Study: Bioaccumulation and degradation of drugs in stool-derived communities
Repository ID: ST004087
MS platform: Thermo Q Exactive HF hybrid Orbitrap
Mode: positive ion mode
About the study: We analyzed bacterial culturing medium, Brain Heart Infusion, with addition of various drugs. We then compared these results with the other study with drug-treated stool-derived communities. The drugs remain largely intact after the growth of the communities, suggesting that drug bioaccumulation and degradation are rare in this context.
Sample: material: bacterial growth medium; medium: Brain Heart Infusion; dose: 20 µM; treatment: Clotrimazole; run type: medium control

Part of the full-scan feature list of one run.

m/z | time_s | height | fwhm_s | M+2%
132.0657 | 79 | 1.0e6 | 6 | -
344.0541 | 79 | 4.6e5 | 5 | -
216.9058 | 79 | 3.5e5 | 7 | -
241.1547 | 79 | 2.3e6 | 7 | -
218.9039 | 79 | 3.5e5 | 7 | -
233.1284 | 79 | 3.3e5 | 7 | -
342.2026 | 80 | 4.7e6 | 12 | 2
81.0175 | 80 | 2.0e6 | 4 | -
181.1336 | 80 | 1.7e6 | 13 | -
223.1442 | 80 | 1.7e6 | 10 | -
316.1868 | 80 | 1.5e6 | 13 | -
224.0918 | 80 | 7.2e5 | 7 | -
168.0479 | 80 | 4.8e5 | 5 | -
170.1540 | 80 | 4.2e5 | 10 | -
616.3344 | 80 | 3.2e5 | 15 | -
184.0970 | 80 | 6.3e5 | 11 | -
364.1851 | 80 | 5.4e5 | 12 | -
228.0849 | 80 | 4.0e5 | 12 | -
149.0234 | 80 | 3.4e5 | 61 | -
251.1028 | 81 | 8.3e5 | 8 | -
60.0450 | 81 | 2.7e6 | 6 | -
159.0917 | 81 | 6.4e5 | 7 | -
125.1075 | 81 | 9.2e5 | 7 | -
271.1658 | 81 | 6.9e5 | 31 | -
223.1078 | 81 | 3.6e5 | 12 | -
121.0650 | 81 | 3.1e5 | 10 | -
72.0813 | 82 | 2.3e6 | 48 | -
169.1336 | 82 | 7.8e5 | 9 | -
180.0880 | 82 | 5.6e5 | 8 | -
288.1960 | 82 | 3.8e5 | 7 | -
201.1023 | 82 | 1.9e6 | 8 | -
201.1235 | 82 | 1.7e6 | 9 | -
136.0619 | 82 | 9.5e5 | 8 | -
257.1133 | 82 | 5.6e5 | 8 | -
338.1690 | 82 | 5.4e5 | 11 | -
273.1598 | 82 | 5.1e5 | 13 | -
252.1093 | 83 | 4.3e6 | 7 | -
249.0845 | 83 | 7.7e5 | 4 | -
143.0816 | 83 | 4.5e5 | 8 | -
255.1339 | 83 | 4.3e5 | 11 | -
253.1911 | 83 | 4.3e5 | 13 | -
286.1763 | 83 | 3.9e5 | 12 | -
268.1451 | 83 | 3.5e5 | 6 | -
161.0922 | 83 | 2.9e6 | 6 | -
322.0486 | 83 | 1.4e6 | 6 | -
197.0922 | 83 | 1.0e6 | 7 | -
397.2448 | 83 | 9.0e5 | 7 | -
384.3473 | 83 | 5.9e5 | 24 | -
115.0868 | 83 | 7.2e5 | 7 | -
363.0754 | 83 | 3.4e5 | 5 | -
190.1075 | 84 | 1.6e6 | 10 | -
172.0969 | 84 | 6.2e5 | 18 | -
507.1176 | 84 | 6.1e5 | 5 | -
492.1180 | 84 | 9.3e5 | 6 | -
279.1341 | 84 | 3.5e5 | 8 | -
127.0615 | 85 | 5.6e5 | 2 | -
263.1504 | 85 | 4.5e5 | 19 | -
451.1957 | 85 | 3.3e5 | 7 | -
193.1337 | 85 | 9.8e5 | 12 | -
222.0873 | 85 | 5.1e5 | 9 | -
254.1025 | 85 | 3.8e5 | 6 | -
125.0711 | 86 | 4.0e6 | 22 | -
84.0812 | 86 | 1.8e6 | 46 | -
316.1293 | 86 | 1.5e6 | 7 | -
246.1125 | 86 | 1.3e6 | 10 | -
142.0976 | 86 | 8.8e5 | 8 | -
250.0589 | 86 | 7.9e5 | 7 | -
390.2024 | 86 | 4.9e5 | 10 | -
436.2247 | 86 | 3.3e5 | 8 | -
213.1003 | 86 | 7.1e5 | 8 | -
150.0914 | 86 | 7.0e5 | 16 | -
195.0765 | 87 | 4.7e6 | 8 | -
435.2216 | 87 | 1.5e6 | 8 | -
445.1809 | 87 | 4.5e5 | 6 | -
128.0455 | 87 | 3.9e5 | 5 | -
232.1189 | 87 | 3.8e5 | 17 | -
128.0820 | 88 | 2.9e6 | 7 | -
225.1599 | 88 | 1.4e6 | 12 | -
127.0615 | 88 | 7.3e5 | 3 | -
158.1540 | 88 | 6.4e5 | 58 | -
299.0326 | 88 | 4.1e5 | 9 | -
72.0813 | 88 | 2.0e6 | 12 | -
312.0278 | 88 | 1.2e6 | 7 | -
207.1242 | 88 | 6.8e5 | 39 | -
430.2667 | 88 | 6.0e5 | 10 | -
417.1415 | 88 | 4.0e5 | 4 | -
353.0544 | 88 | 3.5e5 | 8 | -
287.1754 | 88 | 3.3e5 | 9 | -
125.0711 | 88 | 4.3e6 | 5 | -
206.0459 | 88 | 1.9e6 | 8 | -
413.2397 | 88 | 1.8e6 | 11 | -
248.1026 | 88 | 1.2e6 | 9 | -
110.0352 | 88 | 8.9e5 | 7 | -
222.0198 | 88 | 8.5e5 | 8 | -
240.0843 | 88 | 5.4e5 | 5 | -
565.5668 | 88 | 3.3e5 | 34 | -
198.1126 | 88 | 3.2e5 | 10 | -
218.1024 | 89 | 4.0e6 | 5 | -
123.0919 | 89 | 3.8e6 | 3 | -
215.1025 | 89 | 1.6e6 | 16 | -
200.0918 | 89 | 1.4e6 | 13 | -
178.0976 | 89 | 1.3e6 | 9 | -
202.1227 | 89 | 6.7e5 | 66 | -
212.0935 | 89 | 6.1e5 | 7 | -
395.1599 | 89 | 5.8e5 | 5 | -
307.1501 | 89 | 5.8e5 | 14 | -
60.0450 | 89 | 2.6e6 | 3 | -
312.1344 | 90 | 1.8e6 | 12 | -
127.0391 | 90 | 1.1e6 | 9 | -
84.0812 | 91 | 1.9e6 | 6 | -
181.0608 | 91 | 1.2e6 | 7 | -
218.0847 | 91 | 7.9e5 | 9 | -
186.0761 | 91 | 6.4e5 | 13 | -
572.3081 | 91 | 6.3e5 | 12 | -
183.0765 | 91 | 4.4e5 | 8 | -
104.1073 | 91 | 3.6e6 | 5 | -
105.0702 | 92 | 2.8e6 | 2 | -
229.1224 | 92 | 1.1e6 | 6 | -
198.0874 | 92 | 6.6e5 | 8 | -
287.1636 | 92 | 5.6e5 | 6 | -
279.0751 | 92 | 3.5e5 | 9 | -
130.0864 | 92 | 3.4e6 | 10 | -
154.0863 | 92 | 2.7e6 | 9 | -
118.1229 | 92 | 1.6e6 | 7 | -
142.1227 | 92 | 1.1e6 | 12 | -
268.1487 | 92 | 4.1e5 | 8 | -
125.0904 | 93 | 7.7e5 | 36 | -
61.2732 | 93 | 3.5e5 | 8 | -
267.1453 | 94 | 2.5e6 | 9 | -
290.1534 | 94 | 2.0e6 | 8 | -
145.0761 | 94 | 1.8e6 | 5 | -
181.0972 | 94 | 1.3e6 | 9 | -
267.0775 | 94 | 1.1e6 | 10 | -
332.2004 | 94 | 1.0e6 | 5 | -
130.1228 | 94 | 9.3e5 | 7 | -
366.1848 | 94 | 8.3e5 | 3 | -
426.1907 | 94 | 7.1e5 | 5 | -
305.1529 | 94 | 5.8e5 | 3 | -
134.0966 | 94 | 4.3e5 | 8 | -
202.1803 | 94 | 3.9e5 | 19 | -
558.2926 | 94 | 3.8e5 | 7 | -
191.0486 | 94 | 2.9e6 | 5 | -
154.0975 | 94 | 1.7e6 | 6 | -
230.0482 | 94 | 1.4e6 | 5 | -
225.1234 | 94 | 8.4e5 | 13 | -
71.0861 | 94 | 4.3e5 | 5 | -
433.1752 | 94 | 3.7e5 | 4 | -
154.0500 | 94 | 3.5e5 | 5 | -
271.1767 | 94 | 3.4e5 | 6 | -
94.0655 | 95 | 4.5e6 | 2 | -
121.0762 | 95 | 1.9e6 | 5 | -
98.0968 | 95 | 1.4e6 | 6 | -
101.1077 | 95 | 1.1e6 | 6 | -
144.1020 | 95 | 1.0e6 | 10 | -
138.0915 | 95 | 8.7e5 | 7 | -
235.1077 | 95 | 3.9e5 | 5 | -
319.1184 | 95 | 3.7e6 | 3 | 4
60.0450 | 95 | 3.0e6 | 6 | -
237.1598 | 95 | 1.4e6 | 8 | -
373.2448 | 95 | 6.2e5 | 7 | -
273.1235 | 95 | 5.0e5 | 6 | -
204.0867 | 95 | 4.8e5 | 9 | -
224.9958 | 95 | 4.3e5 | 10 | -
192.1496 | 95 | 3.8e5 | 7 | -
202.1439 | 95 | 3.3e5 | 11 | -
174.0762 | 95 | 3.2e5 | 8 | -
323.1241 | 95 | 3.2e5 | 7 | -
361.1733 | 95 | 5.3e5 | 3 | -
380.1500 | 96 | 1.2e6 | 4 | -
623.3403 | 96 | 7.1e5 | 7 | -
148.0969 | 96 | 3.2e6 | 9 | -
211.1078 | 96 | 1.7e6 | 4 | -
259.1442 | 96 | 8.1e5 | 13 | -
257.1283 | 96 | 8.0e5 | 7 | -
417.0957 | 96 | 7.6e5 | 4 | -
228.1343 | 96 | 6.4e5 | 7 | -
215.9955 | 96 | 3.7e5 | 4 | -
195.1229 | 96 | 3.5e5 | 32 | -
195.1493 | 97 | 1.5e6 | 9 | -
439.2553 | 97 | 5.7e5 | 9 | -
250.1287 | 97 | 3.8e5 | 8 | -
141.1023 | 97 | 2.5e6 | 7 | -
209.1285 | 97 | 9.7e5 | 9 | -
185.0921 | 97 | 5.9e5 | 9 | -
350.1692 | 97 | 4.0e5 | 6 | -
345.2134 | 97 | 3.8e5 | 7 | -
117.0661 | 97 | 3.7e5 | 6 | -
463.2413 | 98 | 2.1e6 | 4 | -
140.0819 | 98 | 1.7e6 | 6 | -
119.0354 | 98 | 9.8e5 | 8 | -
232.1446 | 98 | 9.6e5 | 7 | -
136.5074 | 98 | 6.6e5 | 4 | -
135.6184 | 98 | 5.6e5 | 4 | -
236.1647 | 98 | 4.1e5 | 5 | -
110.0203 | 98 | 2.6e6 | 16 | -
315.1451 | 98 | 1.4e6 | 6 | -
570.3136 | 98 | 1.2e6 | 4 | -
284.1605 | 98 | 1.2e6 | 4 | -
374.1745 | 98 | 8.6e5 | 4 | -
235.9867 | 98 | 7.0e5 | 5 | -
539.1800 | 98 | 7.0e5 | 4 | -
384.0853 | 98 | 6.9e5 | 4 | -
645.3217 | 98 | 3.7e5 | 4 | -
523.2162 | 98 | 3.4e5 | 2 | -
97.0764 | 98 | 2.1e6 | 4 | -
338.0798 | 98 | 1.3e6 | 7 | -
199.1886 | 98 | 1.2e6 | 95 | -
343.0587 | 98 | 9.9e5 | 6 | -
379.1063 | 98 | 4.5e5 | 6 | -
98.0716 | 98 | 3.8e5 | 9 | -
146.0965 | 98 | 3.5e5 | 5 | -
592.2949 | 98 | 3.4e5 | 4 | -
507.2430 | 99 | 1.3e6 | 4 | -
277.0133 | 99 | 1.0e6 | 5 | -
376.1868 | 99 | 7.7e5 | 4 | -
360.2130 | 99 | 7.7e5 | 7 | -
155.1179 | 99 | 7.1e5 | 7 | -
60.7828 | 99 | 6.4e5 | 4 | -
230.1401 | 99 | 6.3e5 | 29 | -
265.1172 | 99 | 6.1e5 | 6 | -
364.2232 | 99 | 6.1e5 | 3 | -
60.7838 | 99 | 5.1e5 | 4 | -
288.1917 | 99 | 5.0e5 | 7 | -
457.2658 | 99 | 4.7e5 | 12 | -
176.1071 | 99 | 3.9e5 | 4 | -
354.1345 | 99 | 3.1e6 | 3 | -
195.1129 | 99 | 2.0e6 | 4 | -
227.1501 | 99 | 1.3e6 | 4 | -
197.1285 | 99 | 1.2e6 | 6 | -
212.1282 | 99 | 1.1e6 | 10 | -
536.3079 | 99 | 5.6e5 | 4 | -
302.1711 | 99 | 5.4e5 | 5 | -
158.0925 | 99 | 5.2e5 | 4 | -
287.0697 | 99 | 5.1e5 | 5 | -
103.0545 | 99 | 4.6e5 | 9 | -
538.3237 | 99 | 4.5e5 | 4 | -
244.1182 | 99 | 3.6e5 | 6 | -
111.0556 | 100 | 3.0e6 | 14 | -
169.0609 | 100 | 2.2e6 | 4 | -
165.1023 | 100 | 1.7e6 | 8 | -
428.2144 | 100 | 1.3e6 | 3 | -
171.1129 | 100 | 1.0e6 | 5 | -
340.1691 | 100 | 8.7e5 | 3 | -
275.1603 | 100 | 8.4e5 | 6 | -
115.0868 | 100 | 7.5e5 | 4 | -
116.1072 | 100 | 6.7e5 | 9 | -
285.1439 | 100 | 6.6e5 | 4 | -
245.1389 | 100 | 6.1e5 | 4 | -
281.0333 | 100 | 5.7e5 | 4 | -
148.0870 | 100 | 4.8e5 | 2 | -
328.9155 | 100 | 4.6e5 | 8 | -
482.1335 | 100 | 3.4e5 | 2 | -
352.1729 | 100 | 3.2e5 | 5 | -
97.0764 | 100 | 3.3e6 | 3 | -
84.0812 | 100 | 2.7e6 | 8 | -
113.1076 | 100 | 1.0e6 | 8 | -
541.1230 | 100 | 6.7e5 | 3 | -
137.0382 | 100 | 6.4e5 | 3 | -
253.1548 | 100 | 6.1e5 | 6 | -
137.1074 | 100 | 5.9e5 | 10 | -
99.0556 | 100 | 5.1e5 | 4 | -
69.0452 | 100 | 3.8e5 | 7 | -
88.1125 | 100 | 4.5e6 | 2 | -
379.1727 | 100 | 2.6e6 | 2 | -
258.1351 | 100 | 1.5e6 | 2 | -
345.0018 | 100 | 1.3e6 | 3 | -
217.1184 | 100 | 1.2e6 | 5 | -
264.1377 | 100 | 1.1e6 | 4 | -
241.0619 | 100 | 1.1e6 | 3 | -
189.1135 | 100 | 6.3e5 | 4 | -
381.0495 | 100 | 4.1e5 | 2 | -
315.1706 | 100 | 3.4e5 | 5 | -
159.0278 | 101 | 4.2e6 | 3 | -
273.0845 | 101 | 4.2e6 | 2 | -
113.0348 | 101 | 2.5e6 | 4 | -
229.1183 | 101 | 2.4e6 | 7 | -
175.0017 | 101 | 1.2e6 | 4 | -
179.1180 | 101 | 9.1e5 | 12 | -
170.0925 | 101 | 8.5e5 | 4 | -
355.1185 | 101 | 5.0e5 | 2 | -
139.9634 | 101 | 3.7e5 | 4 | -
377.1004 | 101 | 3.6e5 | 2 | -
299.1238 | 101 | 3.4e5 | 3 | -
322.1260 | 101 | 3.2e5 | 2 | -
125.0711 | 101 | 4.4e6 | 10 | -
155.0816 | 101 | 3.0e6 | 5 | -
182.1037 | 101 | 2.0e6 | 3 | -
170.0813 | 101 | 1.6e6 | 4 | -
192.1595 | 101 | 1.5e6 | 4 | -
295.0664 | 101 | 1.2e6 | 3 | -
267.1703 | 101 | 7.9e5 | 6 | -
216.1020 | 101 | 7.8e5 | 3 | -
215.1023 | 101 | 7.5e5 | 7 | -
340.0226 | 101 | 7.4e5 | 4 | -
156.1384 | 101 | 5.3e5 | 20 | -
96.0448 | 101 | 5.2e5 | 4 | -
95.0495 | 101 | 4.2e5 | 4 | -
207.1128 | 101 | 4.0e5 | 8 | -
119.0163 | 101 | 3.6e5 | 3 | -
211.0901 | 101 | 3.5e5 | 6 | -
221.1284 | 101 | 3.3e5 | 7 | -
435.0351 | 101 | 3.2e5 | 2 | -
120.0558 | 102 | 3.1e6 | 4 | -
138.0429 | 102 | 2.8e6 | 3 | -
102.1029 | 102 | 2.8e6 | 4 | -
118.1229 | 102 | 2.0e6 | 5 | -
236.9706 | 102 | 1.5e6 | 3 | -
128.0820 | 102 | 1.4e6 | 4 | -
225.1598 | 102 | 1.0e6 | 5 | -
171.1492 | 102 | 8.9e5 | 71 | -
245.0770 | 102 | 8.6e5 | 4 | -
277.9971 | 102 | 7.9e5 | 3 | -
277.1331 | 102 | 3.7e5 | 2 | -
612.3511 | 102 | 3.7e5 | 3 | -
147.1129 | 102 | 3.6e5 | 5 | -
213.1234 | 102 | 1.7e6 | 10 | -
486.1766 | 102 | 8.6e5 | 2 | -
297.1455 | 102 | 5.8e5 | 2 | -
257.1498 | 102 | 5.8e5 | 6 | -
260.1855 | 102 | 5.8e5 | 2 | -
210.1350 | 102 | 5.0e5 | 3 | -
152.0707 | 102 | 4.9e5 | 5 | -
188.1646 | 102 | 4.7e5 | 8 | -
188.0917 | 102 | 4.0e5 | 6 | -
261.0875 | 102 | 3.6e5 | 4 | -
165.0790 | 102 | 3.5e5 | 3 | -
279.1593 | 102 | 3.2e5 | 8 | -
146.0713 | 102 | 3.5e6 | 4 | -
278.1136 | 102 | 2.8e6 | 5 | -
284.1395 | 102 | 2.8e6 | 5 | -
144.0808 | 102 | 2.2e6 | 3 | -
100.1124 | 102 | 2.1e6 | 3 | -
254.1234 | 102 | 2.1e6 | 3 | -
458.0619 | 102 | 1.3e6 | 2 | -
229.0973 | 102 | 1.1e6 | 7 | -
282.1546 | 102 | 9.1e5 | 2 | -
259.0791 | 102 | 8.0e5 | 3 | -
237.0967 | 102 | 7.9e5 | 3 | -
245.1284 | 102 | 7.9e5 | 7 | -
266.8786 | 102 | 7.7e5 | 5 | -
346.1871 | 102 | 6.9e5 | 2 | -
161.1075 | 102 | 6.9e5 | 3 | -
124.0758 | 102 | 6.8e5 | 5 | -
274.2742 | 102 | 6.6e5 | 8 | -
272.1607 | 102 | 6.5e5 | 8 | -
163.0602 | 102 | 6.2e5 | 3 | -
145.0609 | 102 | 5.8e5 | 3 | -
230.1290 | 102 | 4.8e5 | 3 | -
566.0929 | 102 | 4.8e5 | 2 | -
301.1548 | 102 | 4.7e5 | 5 | -
186.1489 | 102 | 4.7e5 | 8 | -
213.1347 | 102 | 4.6e5 | 4 | -
133.0609 | 102 | 4.3e5 | 2 | -
283.2015 | 102 | 4.2e5 | 2 | -
101.0343 | 102 | 3.8e5 | 2 | -
180.1020 | 102 | 3.7e5 | 4 | -
67.0264 | 103 | 3.7e6 | 5 | -
128.1071 | 103 | 3.0e6 | 5 | -
363.0500 | 103 | 2.2e6 | 6 | -
269.3377 | 103 | 9.0e5 | 2 | -
67.2761 | 103 | 6.6e5 | 5 | -
302.1137 | 103 | 6.6e5 | 4 | -
332.1390 | 103 | 6.1e5 | 2 | -
185.1285 | 103 | 5.6e5 | 5 | -
87.0921 | 103 | 5.1e5 | 4 | -
134.0713 | 103 | 4.1e5 | 4 | -
222.0850 | 103 | 4.0e5 | 4 | -
75.1003 | 103 | 3.6e5 | 24 | -
324.2282 | 103 | 3.5e5 | 4 | -
101.0362 | 103 | 3.5e5 | 2 | -
60.0813 | 103 | 8.0e5 | 5 | -
163.0867 | 103 | 6.0e5 | 4 | -
467.2001 | 103 | 5.8e5 | 3 | -
319.1615 | 103 | 5.5e5 | 2 | -
521.1190 | 103 | 3.3e5 | 2 | -
136.0757 | 103 | 1.1e6 | 3 | -
110.0203 | 104 | 3.9e6 | 16 | -
160.1081 | 104 | 1.7e6 | 5 | -
83.0608 | 104 | 4.6e6 | 5 | -
368.0289 | 104 | 2.8e6 | 6 | -
522.1032 | 104 | 2.2e6 | 3 | -
589.1205 | 104 | 1.5e6 | 4 | -
313.1620 | 104 | 1.3e6 | 3 | -
158.0271 | 104 | 1.1e6 | 35 | -
296.0328 | 104 | 7.0e5 | 5 | -
144.1132 | 104 | 7.0e5 | 5 | -
271.1123 | 104 | 6.2e5 | 3 | -
210.0584 | 104 | 3.4e5 | 8 | -
213.0871 | 105 | 1.2e6 | 3 | -
201.0871 | 105 | 1.1e6 | 4 | -
186.1238 | 105 | 8.7e5 | 3 | -
130.1591 | 105 | 6.2e5 | 9 | -
89.0601 | 105 | 5.0e5 | 41 | -
67.2772 | 105 | 4.7e5 | 4 | -
116.1435 | 105 | 2.3e6 | 14 | -
195.1605 | 105 | 9.2e5 | 3 | -
125.1075 | 105 | 4.2e5 | 9 | -
230.1442 | 105 | 3.6e6 | 3 | -
100.1124 | 105 | 2.8e6 | 3 | -
435.0823 | 105 | 2.7e6 | 3 | -
